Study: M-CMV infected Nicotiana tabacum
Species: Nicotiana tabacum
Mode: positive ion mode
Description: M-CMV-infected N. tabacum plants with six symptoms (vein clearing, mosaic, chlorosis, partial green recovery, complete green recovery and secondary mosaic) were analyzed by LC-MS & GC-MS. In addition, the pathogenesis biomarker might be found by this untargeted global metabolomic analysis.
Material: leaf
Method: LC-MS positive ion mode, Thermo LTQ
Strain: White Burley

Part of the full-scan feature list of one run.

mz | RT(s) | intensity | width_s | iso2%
178.0 | 1 | 3.2e4 | 2 | -
379.2 | 1 | 9.7e3 | 2 | -
298.0 | 1 | 9.0e3 | 2 | -
226.3 | 31 | 1.3e4 | 2 | -
700.7 | 31 | 1.1e4 | 2 | -
492.5 | 31 | 8.8e3 | 2 | -
262.1 | 32 | 3.4e4 | 6 | -
512.9 | 32 | 3.3e4 | 6 | -
203.1 | 32 | 2.8e4 | 4 | -
445.1 | 32 | 2.8e4 | 5 | -
346.3 | 32 | 2.5e4 | 2 | -
746.9 | 32 | 2.0e4 | 6 | -
538.0 | 32 | 1.8e4 | 6 | -
711.7 | 32 | 1.7e4 | 3 | -
665.5 | 32 | 1.7e4 | 2 | -
583.1 | 32 | 1.7e4 | 6 | -
698.4 | 32 | 1.6e4 | 4 | -
517.0 | 32 | 1.5e4 | 5 | -
446.2 | 32 | 1.4e4 | 2 | -
493.7 | 32 | 1.4e4 | 3 | -
541.9 | 32 | 1.4e4 | 3 | -
695.3 | 32 | 1.4e4 | 2 | -
706.1 | 32 | 1.3e4 | 2 | -
739.7 | 32 | 1.3e4 | 3 | -
601.0 | 32 | 1.1e4 | 3 | -
611.2 | 32 | 1.1e4 | 3 | -
450.7 | 32 | 1.1e4 | 3 | -
501.9 | 32 | 1.0e4 | 3 | -
856.1 | 32 | 1.0e4 | 3 | -
438.7 | 32 | 9.6e3 | 4 | -
245.0 | 32 | 9.1e3 | 6 | -
443.1 | 32 | 3.6e4 | 6 | -
474.3 | 32 | 3.4e4 | 5 | -
363.3 | 32 | 3.4e4 | 4 | -
362.1 | 32 | 2.3e4 | 2 | -
481.4 | 32 | 1.9e4 | 3 | -
350.2 | 32 | 1.8e4 | 4 | -
288.1 | 32 | 1.7e4 | 4 | -
709.9 | 32 | 1.6e4 | 3 | -
686.9 | 32 | 1.5e4 | 2 | -
615.0 | 32 | 1.5e4 | 3 | -
484.9 | 32 | 1.5e4 | 5 | -
266.8 | 32 | 1.4e4 | 2 | -
306.7 | 32 | 1.3e4 | 4 | -
731.1 | 32 | 1.3e4 | 3 | -
467.9 | 32 | 1.2e4 | 6 | -
544.1 | 32 | 1.2e4 | 3 | -
584.6 | 32 | 1.2e4 | 3 | -
498.5 | 32 | 1.1e4 | 6 | -
524.9 | 32 | 9.4e3 | 3 | -
600.0 | 32 | 8.7e3 | 4 | -
348.8 | 32 | 3.9e4 | 6 | -
742.6 | 32 | 2.0e4 | 4 | -
582.3 | 32 | 1.8e4 | 4 | -
276.8 | 32 | 1.6e4 | 3 | -
696.7 | 32 | 1.5e4 | 6 | -
774.6 | 32 | 1.4e4 | 3 | -
330.8 | 32 | 1.4e4 | 5 | -
433.9 | 32 | 1.3e4 | 3 | -
884.4 | 32 | 1.2e4 | 2 | -
593.0 | 32 | 1.2e4 | 3 | -
536.2 | 32 | 1.1e4 | 6 | -
640.1 | 32 | 1.1e4 | 5 | -
315.0 | 32 | 1.0e4 | 3 | -
776.0 | 32 | 9.8e3 | 3 | -
198.4 | 33 | 4.3e4 | 2 | -
539.7 | 33 | 3.1e4 | 3 | -
175.9 | 33 | 3.1e4 | 5 | -
142.3 | 33 | 3.0e4 | 4 | -
557.3 | 33 | 3.0e4 | 2 | -
643.0 | 33 | 2.9e4 | 5 | -
524.3 | 33 | 2.7e4 | 4 | -
510.2 | 33 | 2.6e4 | 4 | -
631.0 | 33 | 2.4e4 | 3 | -
688.8 | 33 | 2.4e4 | 1 | -
800.8 | 33 | 2.2e4 | 5 | -
402.1 | 33 | 2.1e4 | 4 | -
261.0 | 33 | 2.1e4 | 5 | -
545.0 | 33 | 2.1e4 | 5 | -
703.3 | 33 | 2.0e4 | 3 | -
461.1 | 33 | 1.9e4 | 5 | -
779.2 | 33 | 1.8e4 | 3 | -
452.2 | 33 | 1.8e4 | 5 | -
302.7 | 33 | 1.7e4 | 6 | -
762.3 | 33 | 1.7e4 | 4 | -
763.1 | 33 | 1.6e4 | 3 | -
645.2 | 33 | 1.6e4 | 3 | -
480.0 | 33 | 1.6e4 | 3 | -
519.1 | 33 | 1.6e4 | 3 | -
654.6 | 33 | 1.5e4 | 2 | -
514.0 | 33 | 1.5e4 | 6 | -
453.8 | 33 | 1.4e4 | 6 | -
803.3 | 33 | 1.4e4 | 2 | -
551.9 | 33 | 1.3e4 | 3 | -
190.0 | 33 | 1.3e4 | 6 | -
676.3 | 33 | 1.3e4 | 3 | -
789.5 | 33 | 1.2e4 | 3 | -
502.7 | 33 | 1.2e4 | 5 | -
332.0 | 33 | 1.1e4 | 4 | -
947.4 | 33 | 1.1e4 | 2 | -
289.9 | 33 | 1.1e4 | 3 | -
562.0 | 33 | 1.1e4 | 6 | -
365.9 | 33 | 1.0e4 | 3 | -
701.5 | 33 | 1.0e4 | 2 | -
491.4 | 33 | 1.0e4 | 3 | -
414.1 | 33 | 9.6e3 | 3 | -
354.9 | 33 | 9.3e3 | 5 | -
134.1 | 33 | 5.3e4 | 5 | -
252.8 | 33 | 5.1e4 | 6 | -
264.8 | 33 | 4.4e4 | 4 | -
364.0 | 33 | 3.9e4 | 4 | -
278.1 | 33 | 3.5e4 | 3 | -
503.2 | 33 | 3.5e4 | 6 | -
176.1 | 33 | 3.1e4 | 4 | -
212.3 | 33 | 2.9e4 | 4 | -
487.2 | 33 | 2.8e4 | 2 | -
574.2 | 33 | 2.7e4 | 6 | -
161.0 | 33 | 2.5e4 | 5 | -
253.9 | 33 | 2.4e4 | 3 | -
704.6 | 33 | 2.2e4 | 7 | -
529.9 | 33 | 2.2e4 | 3 | -
265.9 | 33 | 2.1e4 | 2 | -
504.2 | 33 | 2.1e4 | 4 | -
560.0 | 33 | 2.0e4 | 3 | -
617.7 | 33 | 2.0e4 | 5 | -
531.0 | 33 | 2.0e4 | 6 | -
687.1 | 33 | 2.0e4 | 4 | -
688.0 | 33 | 2.0e4 | 6 | -
516.2 | 33 | 1.9e4 | 3 | -
546.0 | 33 | 1.8e4 | 4 | -
581.4 | 33 | 1.8e4 | 3 | -
533.0 | 33 | 1.8e4 | 6 | -
555.5 | 33 | 1.8e4 | 3 | -
286.8 | 33 | 1.8e4 | 6 | -
515.1 | 33 | 1.7e4 | 5 | -
604.4 | 33 | 1.7e4 | 3 | -
437.7 | 33 | 1.7e4 | 2 | -
430.9 | 33 | 1.7e4 | 3 | -
768.1 | 33 | 1.7e4 | 4 | -
791.3 | 33 | 1.6e4 | 3 | -
676.9 | 33 | 1.6e4 | 9 | -
777.8 | 33 | 1.5e4 | 3 | -
289.0 | 33 | 1.5e4 | 6 | -
833.0 | 33 | 1.5e4 | 3 | -
726.3 | 33 | 1.5e4 | 4 | -
835.9 | 33 | 1.5e4 | 4 | -
655.4 | 33 | 1.4e4 | 3 | -
239.9 | 33 | 1.4e4 | 2 | -
495.1 | 33 | 1.4e4 | 2 | -
904.6 | 33 | 1.4e4 | 7 | -
259.0 | 33 | 1.3e4 | 2 | -
825.5 | 33 | 1.3e4 | 2 | -
523.1 | 33 | 1.2e4 | 6 | -
953.4 | 33 | 1.2e4 | 7 | -
783.7 | 33 | 1.2e4 | 5 | -
566.1 | 33 | 1.2e4 | 6 | -
890.8 | 33 | 1.1e4 | 3 | -
651.6 | 33 | 1.1e4 | 3 | -
508.3 | 33 | 1.1e4 | 4 | -
256.1 | 33 | 1.1e4 | 5 | -
999.6 | 33 | 1.1e4 | 7 | -
918.6 | 33 | 1.1e4 | 5 | -
907.6 | 33 | 1.1e4 | 6 | -
541.0 | 33 | 1.1e4 | 8 | -
986.5 | 33 | 1.0e4 | 6 | -
715.6 | 33 | 1.0e4 | 3 | -
440.8 | 33 | 9.8e3 | 3 | -
308.2 | 33 | 9.2e3 | 3 | -
182.9 | 34 | 3.9e4 | 2 | -
192.9 | 34 | 3.8e4 | 5 | -
380.3 | 34 | 3.1e4 | 3 | -
433.0 | 34 | 2.6e4 | 2 | -
432.2 | 34 | 2.6e4 | 4 | -
633.2 | 34 | 2.5e4 | 4 | -
647.0 | 34 | 2.4e4 | 2 | -
475.1 | 34 | 2.4e4 | 6 | -
411.3 | 34 | 2.3e4 | 2 | -
705.5 | 34 | 2.3e4 | 2 | -
416.8 | 34 | 2.3e4 | 6 | -
518.2 | 34 | 2.2e4 | 2 | -
690.9 | 34 | 2.1e4 | 5 | -
759.1 | 34 | 1.8e4 | 4 | -
620.4 | 34 | 1.8e4 | 3 | -
446.9 | 34 | 1.7e4 | 5 | -
596.1 | 34 | 1.7e4 | 5 | -
430.0 | 34 | 1.6e4 | 5 | -
758.1 | 34 | 1.5e4 | 3 | -
350.7 | 34 | 1.5e4 | 6 | -
624.2 | 34 | 1.5e4 | 2 | -
697.7 | 34 | 1.4e4 | 3 | -
427.3 | 34 | 1.4e4 | 4 | -
958.2 | 34 | 1.2e4 | 2 | -
736.1 | 34 | 1.1e4 | 4 | -
594.9 | 34 | 9.9e3 | 5 | -
807.2 | 34 | 9.3e3 | 8 | -
637.9 | 34 | 9.2e3 | 3 | -
281.9 | 34 | 8.7e3 | 4 | -
160.0 | 34 | 4.1e4 | 5 | -
252.0 | 34 | 4.0e4 | 5 | -
589.0 | 34 | 3.7e4 | 4 | -
417.4 | 34 | 3.4e4 | 4 | -
212.8 | 34 | 3.2e4 | 5 | -
702.5 | 34 | 2.7e4 | 2 | -
231.0 | 34 | 2.6e4 | 4 | -
304.6 | 34 | 2.5e4 | 3 | -
660.0 | 34 | 2.1e4 | 3 | -
773.0 | 34 | 2.0e4 | 4 | -
429.2 | 34 | 1.8e4 | 4 | -
496.1 | 34 | 1.8e4 | 3 | -
643.9 | 34 | 1.7e4 | 5 | -
719.0 | 34 | 1.7e4 | 5 | -
320.5 | 34 | 1.7e4 | 4 | -
419.7 | 34 | 1.7e4 | 3 | -
540.4 | 34 | 1.6e4 | 6 | -
819.4 | 34 | 1.6e4 | 3 | -
971.5 | 34 | 1.6e4 | 3 | -
927.4 | 34 | 1.6e4 | 3 | -
802.9 | 34 | 1.6e4 | 3 | -
855.7 | 34 | 1.6e4 | 3 | -
567.8 | 34 | 1.6e4 | 3 | -
613.0 | 34 | 1.5e4 | 4 | -
267.1 | 34 | 1.5e4 | 2 | -
956.9 | 34 | 1.4e4 | 5 | -
876.2 | 34 | 1.4e4 | 2 | -
444.0 | 34 | 1.3e4 | 4 | -
755.5 | 34 | 1.3e4 | 3 | -
770.2 | 34 | 1.2e4 | 4 | -
595.3 | 34 | 1.2e4 | 4 | -
590.5 | 34 | 1.1e4 | 8 | -
912.8 | 34 | 1.1e4 | 7 | -
462.4 | 34 | 1.0e4 | 5 | -
538.7 | 34 | 1.0e4 | 6 | -
377.8 | 34 | 9.9e3 | 5 | -
893.6 | 34 | 9.8e3 | 6 | -
570.7 | 34 | 9.7e3 | 8 | -
827.8 | 34 | 8.7e3 | 6 | -
573.0 | 34 | 4.2e4 | 5 | -
264.0 | 34 | 4.1e4 | 3 | -
364.9 | 34 | 3.6e4 | 5 | -
349.6 | 34 | 3.5e4 | 2 | -
575.2 | 34 | 3.0e4 | 4 | -
702.9 | 34 | 2.9e4 | 3 | -
557.0 | 34 | 2.6e4 | 3 | -
660.8 | 34 | 2.4e4 | 2 | -
360.6 | 34 | 2.4e4 | 2 | -
701.0 | 34 | 2.4e4 | 3 | -
632.0 | 34 | 2.3e4 | 3 | -
273.9 | 34 | 2.3e4 | 3 | -
188.0 | 34 | 2.2e4 | 5 | -
305.0 | 34 | 2.1e4 | 4 | -
532.1 | 34 | 2.1e4 | 6 | -
379.8 | 34 | 2.1e4 | 4 | -
619.2 | 34 | 1.9e4 | 4 | -
728.7 | 34 | 1.9e4 | 3 | -
490.4 | 34 | 1.7e4 | 6 | -
618.4 | 34 | 1.7e4 | 3 | -
559.1 | 34 | 1.6e4 | 5 | -
748.5 | 34 | 1.6e4 | 3 | -
733.9 | 34 | 1.6e4 | 7 | -
940.9 | 34 | 1.6e4 | 6 | -
482.5 | 34 | 1.5e4 | 5 | -
395.0 | 34 | 1.4e4 | 3 | -
192.0 | 34 | 1.4e4 | 4 | -
855.1 | 34 | 1.4e4 | 3 | -
803.8 | 34 | 1.3e4 | 6 | -
771.6 | 34 | 1.3e4 | 2 | -
274.9 | 34 | 1.3e4 | 3 | -
534.0 | 34 | 1.3e4 | 6 | -
796.5 | 34 | 1.3e4 | 4 | -
553.5 | 34 | 1.2e4 | 3 | -
469.9 | 34 | 1.2e4 | 2 | -
408.9 | 34 | 1.2e4 | 6 | -
761.0 | 34 | 1.1e4 | 7 | -
678.9 | 34 | 1.1e4 | 3 | -
605.2 | 34 | 9.6e3 | 3 | -
582.7 | 34 | 9.2e3 | 3 | -
821.8 | 34 | 8.6e3 | 3 | -
416.2 | 35 | 4.2e4 | 2 | -
560.9 | 35 | 3.0e4 | 3 | -
460.1 | 35 | 2.8e4 | 5 | -
674.1 | 35 | 2.5e4 | 3 | -
347.5 | 35 | 2.2e4 | 3 | -
652.8 | 35 | 2.1e4 | 3 | -
696.0 | 35 | 2.0e4 | 3 | -
856.7 | 35 | 1.6e4 | 4 | -
162.1 | 35 | 1.5e4 | 6 | -
987.9 | 35 | 1.5e4 | 3 | -
644.3 | 35 | 1.5e4 | 5 | -
439.2 | 35 | 1.4e4 | 2 | -
519.8 | 35 | 1.3e4 | 4 | -
485.9 | 35 | 1.3e4 | 4 | -
332.8 | 35 | 1.2e4 | 7 | -
371.2 | 35 | 1.2e4 | 9 | -
597.0 | 35 | 1.2e4 | 7 | -
428.3 | 35 | 1.0e4 | 4 | -
617.0 | 35 | 9.9e3 | 3 | -
681.9 | 35 | 8.6e3 | 5 | -
346.3 | 35 | 1.9e4 | 3 | -
674.9 | 35 | 1.7e4 | 4 | -
418.1 | 35 | 1.5e4 | 6 | -
816.8 | 35 | 1.5e4 | 3 | -
774.1 | 35 | 1.5e4 | 7 | -
415.0 | 35 | 1.4e4 | 6 | -
568.4 | 35 | 1.2e4 | 3 | -
727.4 | 35 | 1.2e4 | 6 | -
483.8 | 35 | 1.2e4 | 5 | -
420.3 | 35 | 9.4e3 | 3 | -
745.1 | 35 | 8.9e3 | 2 | -
284.7 | 36 | 3.2e4 | 2 | -
173.0 | 36 | 2.1e4 | 3 | -
466.9 | 36 | 2.0e4 | 2 | -
206.0 | 36 | 2.0e4 | 6 | -
318.2 | 36 | 1.9e4 | 3 | -
496.9 | 36 | 1.6e4 | 6 | -
255.1 | 36 | 1.5e4 | 4 | -
499.2 | 36 | 1.5e4 | 6 | -
725.2 | 36 | 1.3e4 | 3 | -
402.5 | 36 | 1.1e4 | 3 | -
715.0 | 36 | 1.1e4 | 3 | -
317.2 | 36 | 5.2e4 | 5 | -
450.9 | 36 | 3.5e4 | 2 | -
367.0 | 36 | 3.3e4 | 3 | -
238.9 | 36 | 2.4e4 | 7 | -
520.9 | 36 | 2.3e4 | 3 | -
602.7 | 36 | 2.0e4 | 3 | -
453.0 | 36 | 1.9e4 | 2 | -
435.0 | 36 | 1.7e4 | 2 | -
172.0 | 36 | 1.5e4 | 3 | -
567.0 | 36 | 1.5e4 | 2 | -
736.8 | 36 | 1.4e4 | 2 | -
552.9 | 36 | 1.4e4 | 7 | -
636.7 | 36 | 1.3e4 | 2 | -
750.6 | 36 | 1.3e4 | 5 | -
690.5 | 36 | 1.2e4 | 2 | -
455.0 | 36 | 1.1e4 | 2 | -
664.8 | 36 | 1.0e4 | 3 | -
666.8 | 36 | 1.0e4 | 8 | -
353.1 | 36 | 8.8e3 | 3 | -
926.6 | 36 | 8.6e3 | 4 | -
298.8 | 37 | 3.1e4 | 3 | -
550.8 | 37 | 2.7e4 | 4 | -
518.8 | 37 | 2.7e4 | 3 | -
264.4 | 37 | 1.6e4 | 4 | -
339.1 | 37 | 1.4e4 | 2 | -
648.8 | 37 | 1.3e4 | 4 | -
300.1 | 37 | 1.2e4 | 3 | -
651.0 | 37 | 9.8e3 | 4 | -
319.3 | 37 | 9.7e3 | 3 | -
388.9 | 37 | 9.6e3 | 3 | -
323.0 | 37 | 5.1e4 | 2 | -
420.9 | 37 | 4.9e4 | 2 | -
504.8 | 37 | 4.8e4 | 2 | -
490.9 | 37 | 3.7e4 | 2 | -
406.9 | 37 | 3.7e4 | 1 | -
588.7 | 37 | 3.3e4 | 2 | -
740.6 | 37 | 2.6e4 | 1 | -
840.4 | 37 | 2.1e4 | 4 | -
756.3 | 37 | 2.0e4 | 2 | -
656.7 | 37 | 2.0e4 | 2 | -
824.6 | 37 | 1.9e4 | 3 | -
574.8 | 37 | 1.9e4 | 2 | -
422.9 | 37 | 1.7e4 | 1 | -
742.7 | 37 | 1.7e4 | 3 | -
792.6 | 37 | 1.5e4 | 2 | -
686.7 | 37 | 1.4e4 | 1 | -
894.4 | 37 | 1.4e4 | 2 | -
724.5 | 37 | 1.3e4 | 2 | -
842.6 | 37 | 1.2e4 | 3 | -
576.1 | 37 | 1.1e4 | 7 | -
742.1 | 37 | 1.1e4 | 3 | -
938.0 | 37 | 9.7e3 | 2 | -
862.4 | 37 | 2.7e4 | 2 | -
962.5 | 37 | 2.4e4 | 4 | -
946.7 | 37 | 1.9e4 | 3 | -
932.9 | 37 | 1.0e4 | 3 | -
856.0 | 37 | 9.6e3 | 3 | -
694.6 | 38 | 5.2e4 | 2 | -
295.0 | 38 | 4.2e4 | 3 | -
259.1 | 38 | 4.2e4 | 3 | -
678.6 | 38 | 4.1e4 | 2 | -
548.7 | 38 | 4.0e4 | 2 | -
594.6 | 38 | 3.9e4 | 1 | -
512.9 | 38 | 3.9e4 | 2 | -
778.5 | 38 | 3.8e4 | 2 | -
612.7 | 38 | 3.8e4 | 2 | -
714.6 | 38 | 3.6e4 | 2 | -
630.7 | 38 | 3.4e4 | 2 | -
378.9 | 38 | 3.4e4 | 2 | -
963.8 | 38 | 3.4e4 | 3 | -
764.6 | 38 | 3.0e4 | 2 | -
632.7 | 38 | 3.0e4 | 2 | -
882.6 | 38 | 2.9e4 | 2 | -
596.7 | 38 | 2.8e4 | 3 | -
837.7 | 38 | 2.7e4 | 2 | -
444.9 | 38 | 2.6e4 | 2 | -
848.6 | 38 | 2.6e4 | 2 | -
800.5 | 38 | 2.4e4 | 2 | -
962.0 | 38 | 2.2e4 | 3 | -
718.6 | 38 | 2.1e4 | 2 | -
746.7 | 38 | 2.0e4 | 2 | -
